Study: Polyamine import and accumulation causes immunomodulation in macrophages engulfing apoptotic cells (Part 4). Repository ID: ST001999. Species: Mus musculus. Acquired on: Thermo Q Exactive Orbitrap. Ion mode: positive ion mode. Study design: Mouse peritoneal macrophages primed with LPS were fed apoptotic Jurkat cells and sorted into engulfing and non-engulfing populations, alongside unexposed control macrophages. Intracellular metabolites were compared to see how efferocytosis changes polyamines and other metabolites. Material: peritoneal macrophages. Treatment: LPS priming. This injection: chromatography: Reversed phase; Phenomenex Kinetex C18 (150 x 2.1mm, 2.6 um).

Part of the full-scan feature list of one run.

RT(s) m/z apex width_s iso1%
160 554.175 2.1e5 2 55
160 371.100 6.8e4 2 26
160 113.067 4.3e4 6 -
160 223.063 2.2e4 2 -
160 99.052 2.2e4 7 -
160 269.099 9.8e4 2 20
160 582.206 4.7e4 2 52
160 111.021 3.9e4 24 -
160 519.138 2.1e4 2 -
160 537.147 2.0e4 3 -
160 122.059 1.9e4 11 -
160 105.043 2.3e5 6 -
161 102.075 8.2e4 6 -
161 81.043 5.8e4 3 -
161 102.066 5.1e4 4 -
161 124.082 4.5e4 8 -
161 124.094 2.0e4 7 -
161 71.061 1.4e6 1 -
161 144.982 9.3e5 1 5
161 100.076 9.8e4 16 -
161 131.533 4.3e4 31 -
161 784.581 3.0e4 42 -
161 89.507 2.3e4 12 -
161 763.600 1.9e4 4 -
162 478.409 3.8e4 3 31
162 450.378 2.3e5 3 28
162 92.035 5.9e4 2 -
162 113.067 3.8e4 1 -
162 433.351 2.8e4 3 -
163 71.061 1.2e6 3 -
163 118.065 2.2e4 2 -
163 132.055 3.0e4 3 -
163 213.982 2.2e4 15 -
163 179.063 2.2e4 11 -
165 71.061 1.1e6 2 -
165 115.050 3.0e5 7 -
165 124.083 5.0e4 4 -
165 113.067 4.3e4 7 -
166 94.066 1.9e4 3 -
166 71.061 1.3e6 3 -
